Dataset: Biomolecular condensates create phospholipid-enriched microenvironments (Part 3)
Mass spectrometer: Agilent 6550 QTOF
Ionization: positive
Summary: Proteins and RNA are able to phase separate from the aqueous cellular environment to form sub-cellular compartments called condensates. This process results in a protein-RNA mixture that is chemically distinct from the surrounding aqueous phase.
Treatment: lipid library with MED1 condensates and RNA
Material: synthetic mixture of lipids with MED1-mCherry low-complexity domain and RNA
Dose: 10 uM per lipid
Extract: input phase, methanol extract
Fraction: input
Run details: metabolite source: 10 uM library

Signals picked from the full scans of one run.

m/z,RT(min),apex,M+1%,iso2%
207.065,1.14,4.3e4,-,-
351.227,1.16,8.4e4,24,-
250.988,1.16,6.1e4,-,-
504.325,1.17,3.8e6,29,5
565.275,1.17,2.5e5,37,10
582.301,1.17,1.0e5,36,-
487.298,1.19,7.6e5,29,5
545.351,1.19,3.5e5,38,7
973.587,1.19,1.0e5,65,-
532.355,1.19,7.9e4,41,-
189.087,1.24,7.2e4,-,-
930.191,1.24,5.9e4,-,-
275.049,1.24,5.2e4,-,-
927.427,1.27,1.6e5,59,-
901.346,1.27,4.4e4,-,-
869.375,1.29,3.1e6,55,16
1177.460,1.29,2.1e5,68,25
801.553,1.29,9.4e4,52,16
1344.575,1.32,7.5e4,180,-
721.507,1.32,4.8e4,52,17
885.370,1.34,1.8e6,54,17
663.456,1.34,1.7e6,44,10
902.396,1.34,4.6e5,60,16
680.481,1.34,9.8e4,45,13
654.332,1.36,1.9e5,38,8
637.306,1.36,7.5e4,35,-
473.318,1.36,5.3e4,35,-
502.318,1.39,2.2e6,29,6
485.291,1.39,2.2e6,28,6
543.344,1.39,2.1e5,35,-
337.201,1.39,1.2e5,-,-
133.101,1.39,6.0e4,-,-
452.322,1.41,3.3e5,24,-
392.255,1.41,3.2e5,-,-
366.373,1.42,1.1e5,26,-
393.288,1.44,1.8e7,26,3
376.261,1.44,8.2e6,21,3
751.514,1.44,1.6e6,44,12
768.539,1.44,4.0e5,44,12
773.494,1.44,7.4e4,-,-
